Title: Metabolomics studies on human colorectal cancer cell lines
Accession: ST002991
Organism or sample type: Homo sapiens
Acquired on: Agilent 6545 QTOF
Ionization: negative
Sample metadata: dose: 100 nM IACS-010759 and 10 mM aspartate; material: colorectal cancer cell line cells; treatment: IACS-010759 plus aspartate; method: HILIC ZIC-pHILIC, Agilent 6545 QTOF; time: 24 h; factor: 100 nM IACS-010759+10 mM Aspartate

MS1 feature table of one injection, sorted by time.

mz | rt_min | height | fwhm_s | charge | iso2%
379.907 | 29.53 | 2.3e3 | 9 | - | -
165.036 | 29.54 | 3.6e3 | 65 | - | -
440.893 | 29.54 | 3.6e3 | 11 | - | -
437.088 | 29.54 | 3.2e3 | 75 | - | -
189.032 | 29.54 | 3.2e3 | 30 | - | -
257.925 | 29.54 | 2.9e3 | 29 | - | -
518.847 | 29.54 | 2.8e3 | 19 | - | -
726.101 | 29.54 | 2.8e3 | 7 | - | -
671.094 | 29.54 | 2.7e3 | 70 | - | -
338.898 | 29.54 | 2.7e3 | 17 | - | -
343.055 | 29.54 | 2.4e3 | 14 | - | -
292.892 | 29.54 | 2.3e3 | 9 | - | -
77.970 | 29.54 | 2.1e3 | 11 | - | -
500.150 | 29.54 | 2.1e3 | 18 | - | -
391.115 | 29.54 | 2.1e3 | 7 | - | -
474.842 | 29.54 | 2.1e3 | 6 | - | -
380.926 | 29.54 | 2.0e3 | 12 | - | -
544.844 | 29.54 | 2.0e3 | 14 | - | -
379.930 | 29.54 | 1.9e3 | 9 | - | -
836.154 | 29.54 | 1.9e3 | 11 | - | -
247.458 | 29.55 | 6.5e3 | 11 | - | -
328.945 | 29.55 | 2.7e3 | 50 | - | -
326.208 | 29.55 | 2.6e3 | 49 | - | -
136.938 | 29.55 | 2.1e3 | 9 | - | -
426.078 | 29.55 | 2.1e3 | 7 | - | -
471.116 | 29.55 | 2.0e3 | 18 | - | -
441.871 | 29.56 | 2.6e3 | 18 | - | -
486.133 | 29.56 | 2.1e3 | 9 | - | -
483.881 | 29.56 | 2.0e3 | 10 | - | -
617.161 | 29.56 | 2.0e3 | 14 | - | -
247.453 | 29.57 | 6.7e3 | 11 | - | -
527.065 | 29.57 | 5.0e3 | 4 | - | -
233.039 | 29.57 | 2.3e3 | 26 | - | -
224.019 | 29.57 | 2.2e3 | 9 | - | -
78.967 | 29.57 | 1.9e3 | 5 | - | -
265.149 | 29.58 | 4.0e3 | 14 | - | -
293.197 | 29.58 | 2.2e3 | 28 | - | -
327.182 | 29.58 | 2.1e3 | 22 | - | -
79.969 | 29.58 | 1.9e3 | 13 | - | -
604.114 | 29.60 | 4.2e3 | 65 | - | -
135.969 | 29.60 | 2.9e3 | 12 | - | -
397.084 | 29.61 | 5.3e3 | 11 | - | -
630.013 | 29.62 | 2.1e3 | 18 | - | -
90.010 | 29.63 | 8.7e3 | 108 | - | -
335.036 | 29.63 | 2.5e3 | 12 | - | -
294.137 | 29.64 | 2.2e3 | 7 | - | -
544.990 | 29.65 | 4.4e3 | 9 | - | -
265.148 | 29.65 | 3.6e3 | 30 | - | -
787.181 | 29.66 | 4.5e3 | 86 | - | -
744.952 | 29.66 | 4.3e3 | 133 | - | -
268.993 | 29.66 | 2.5e3 | 29 | - | -
956.971 | 29.66 | 2.0e3 | 34 | - | -
298.155 | 29.67 | 2.2e3 | 11 | - | -
439.874 | 29.70 | 1.9e3 | 6 | - | -
224.020 | 29.72 | 2.0e3 | 9 | - | -
280.902 | 29.72 | 2.0e3 | 5 | - | -
379.907 | 29.73 | 1.9e3 | 6 | - | -
594.962 | 29.74 | 6.0e3 | 117 | - | -
418.099 | 29.76 | 3.9e3 | 10 | - | -
380.998 | 29.78 | 3.3e3 | 11 | - | -
326.209 | 29.78 | 2.2e3 | 34 | - | -
247.457 | 29.79 | 6.3e3 | 4 | - | -
434.122 | 29.79 | 3.7e3 | 7 | - | -
233.039 | 29.79 | 1.9e3 | 10 | - | -
297.169 | 29.81 | 3.2e3 | 6 | - | -
166.070 | 29.81 | 2.0e3 | 9 | - | -
560.899 | 29.82 | 4.6e3 | 3 | - | -
293.197 | 29.82 | 2.0e3 | 13 | - | -
444.996 | 29.83 | 7.0e3 | 19 | - | -
644.987 | 29.83 | 1.9e3 | 7 | - | -
438.987 | 29.84 | 1.9e3 | 11 | - | -
254.018 | 29.85 | 2.2e3 | 3 | - | -
373.104 | 29.85 | 2.1e3 | 17 | - | -
223.189 | 29.88 | 1.9e3 | 7 | - | -
288.994 | 29.89 | 2.1e3 | 24 | - | -
191.018 | 29.90 | 2.1e3 | 17 | - | -
308.150 | 29.91 | 2.0e3 | 39 | - | -
268.029 | 29.93 | 2.6e3 | 85 | - | -
90.022 | 29.94 | 4.8e3 | 120 | - | -
418.099 | 29.94 | 4.5e3 | 5 | - | -
788.180 | 29.96 | 3.0e3 | 87 | - | -
527.069 | 29.96 | 2.4e3 | 22 | - | -
344.063 | 29.97 | 2.8e3 | 27 | - | -
347.125 | 29.97 | 2.3e3 | 31 | - | -
257.925 | 29.97 | 1.9e3 | 6 | - | -
154.947 | 29.98 | 2.1e3 | 18 | - | -
295.003 | 29.98 | 2.1e3 | 14 | - | -
538.985 | 29.99 | 2.4e3 | 9 | - | -
166.070 | 29.99 | 2.0e3 | 36 | - | -
380.999 | 30.01 | 4.2e3 | 11 | - | -
294.134 | 30.01 | 2.5e3 | 43 | - | -
293.197 | 30.06 | 1.9e3 | 16 | - | -
191.018 | 30.08 | 2.6e3 | 11 | - | -
336.921 | 30.08 | 2.6e3 | 9 | - | -
245.918 | 30.09 | 2.5e3 | 32 | - | -
268.010 | 30.10 | 5.4e3 | 87 | - | -
418.098 | 30.10 | 4.8e3 | 5 | - | -
594.990 | 30.10 | 2.6e3 | 11 | - | -
436.110 | 30.11 | 5.7e3 | 15 | - | -
434.123 | 30.13 | 3.9e3 | 7 | - | -
419.080 | 30.13 | 2.3e3 | 64 | - | -
416.112 | 30.15 | 3.0e3 | 9 | - | -
693.972 | 30.17 | 1.9e3 | 20 | - | -
328.946 | 30.17 | 1.9e3 | 24 | - | -
189.032 | 30.18 | 2.4e3 | 14 | - | -
251.049 | 30.18 | 2.1e3 | 6 | - | -
247.462 | 30.19 | 5.1e3 | 4 | - | -
376.030 | 30.20 | 2.5e3 | 53 | - | -
560.899 | 30.22 | 5.3e3 | 20 | - | -
603.966 | 30.22 | 4.5e3 | 5 | - | -
100.934 | 30.29 | 6.4e3 | 20 | - | -
115.934 | 30.29 | 5.9e3 | 22 | - | -
116.930 | 30.29 | 3.9e3 | 7 | - | -
242.983 | 30.29 | 2.7e3 | 7 | - | -
288.996 | 30.31 | 9.0e3 | 5 | - | -
131.006 | 30.31 | 7.4e3 | 5 | - | -
144.060 | 30.31 | 7.4e3 | 5 | - | -
223.189 | 30.31 | 5.5e3 | 5 | - | -
238.996 | 30.31 | 3.9e3 | 5 | - | -
93.034 | 30.31 | 3.7e3 | 7 | - | -
188.982 | 30.31 | 3.4e3 | 3 | - | -
322.978 | 30.31 | 3.4e3 | 4 | - | -
372.972 | 30.31 | 3.3e3 | 4 | - | -
99.926 | 30.31 | 3.0e3 | 15 | - | -
272.883 | 30.31 | 2.9e3 | 6 | - | -
234.956 | 30.31 | 2.7e3 | 18 | - | -
199.006 | 30.31 | 2.6e3 | 6 | - | -
266.172 | 30.31 | 2.5e3 | 4 | - | -
92.996 | 30.31 | 2.1e3 | 4 | - | -
239.159 | 30.31 | 2.1e3 | 40 | - | -
644.988 | 30.31 | 1.9e3 | 7 | - | -
638.954 | 30.32 | 7.8e3 | 5 | - | -
194.989 | 30.32 | 7.8e3 | 6 | - | -
338.994 | 30.32 | 7.3e3 | 6 | - | -
438.989 | 30.32 | 6.6e3 | 5 | - | -
295.003 | 30.32 | 6.1e3 | 5 | - | -
245.004 | 30.32 | 6.0e3 | 5 | - | -
430.973 | 30.32 | 5.8e3 | 51 | - | -
170.997 | 30.32 | 5.8e3 | 5 | - | -
194.922 | 30.32 | 5.3e3 | 6 | - | -
171.012 | 30.32 | 4.2e3 | 4 | - | -
195.005 | 30.32 | 4.2e3 | 6 | - | -
267.179 | 30.32 | 3.9e3 | 5 | - | -
264.160 | 30.32 | 3.1e3 | 13 | - | -
347.124 | 30.32 | 2.6e3 | 4 | - | -
197.958 | 30.32 | 2.2e3 | 24 | - | -
156.997 | 30.32 | 2.0e3 | 4 | - | -
224.021 | 30.32 | 1.9e3 | 30 | - | -
788.940 | 30.32 | 1.9e3 | 4 | - | -
388.990 | 30.33 | 7.6e3 | 6 | - | -
688.948 | 30.33 | 5.4e3 | 5 | - | -
172.990 | 30.33 | 5.3e3 | 8 | - | -
79.958 | 30.33 | 4.5e3 | 11 | - | -
132.938 | 30.33 | 4.3e3 | 14 | - | -
480.969 | 30.33 | 4.0e3 | 51 | - | -
379.908 | 30.33 | 3.7e3 | 14 | - | -
66.010 | 30.33 | 2.8e3 | 29 | - | -
362.895 | 30.33 | 2.7e3 | 13 | - | -
442.871 | 30.33 | 2.6e3 | 11 | - | -
327.182 | 30.33 | 2.4e3 | 7 | - | -
530.966 | 30.33 | 2.3e3 | 9 | - | -
79.969 | 30.33 | 1.9e3 | 8 | - | -
172.958 | 30.34 | 8.9e3 | 8 | - | -
135.945 | 30.34 | 7.9e3 | 11 | - | -
95.981 | 30.34 | 7.8e3 | 10 | - | -
132.923 | 30.34 | 7.2e3 | 14 | - | -
332.903 | 30.34 | 4.9e3 | 12 | - | -
544.847 | 30.34 | 4.5e3 | 11 | 1 | -
137.941 | 30.34 | 4.1e3 | 8 | - | -
604.013 | 30.34 | 3.9e3 | 9 | - | -
708.095 | 30.34 | 3.7e3 | 48 | 1 | -
338.899 | 30.34 | 3.6e3 | 7 | - | -
716.604 | 30.34 | 3.4e3 | 14 | 2 | -
128.035 | 30.34 | 3.0e3 | 53 | - | -
250.980 | 30.34 | 2.9e3 | 7 | - | -
257.925 | 30.34 | 2.8e3 | 22 | - | -
294.134 | 30.34 | 2.7e3 | 11 | - | -
474.844 | 30.34 | 2.5e3 | 5 | - | -
178.911 | 30.34 | 2.5e3 | 5 | - | -
256.236 | 30.34 | 2.5e3 | 84 | - | -
335.923 | 30.34 | 2.5e3 | 5 | - | -
162.956 | 30.34 | 2.4e3 | 10 | - | -
343.057 | 30.34 | 2.0e3 | 10 | - | -
604.845 | 30.34 | 1.9e3 | 9 | - | -
485.133 | 30.35 | 7.0e3 | 7 | 1 | -
396.865 | 30.35 | 7.0e3 | 7 | 1 | -
380.905 | 30.35 | 6.9e3 | 11 | 1 | 24
499.150 | 30.35 | 6.2e3 | 9 | 1 | -
484.880 | 30.35 | 6.1e3 | 14 | - | -
265.150 | 30.35 | 4.9e3 | 21 | - | -
297.173 | 30.35 | 4.7e3 | 101 | - | -
95.993 | 30.35 | 4.6e3 | 9 | - | -
670.098 | 30.35 | 4.4e3 | 16 | - | -
518.851 | 30.35 | 4.2e3 | 7 | 1 | -
588.854 | 30.35 | 4.0e3 | 14 | 1 | -
135.970 | 30.35 | 4.0e3 | 28 | - | -
513.165 | 30.35 | 3.9e3 | 7 | - | -
853.167 | 30.35 | 3.7e3 | 13 | 1 | -
396.887 | 30.35 | 3.5e3 | 7 | - | -
340.203 | 30.35 | 3.3e3 | 12 | - | -
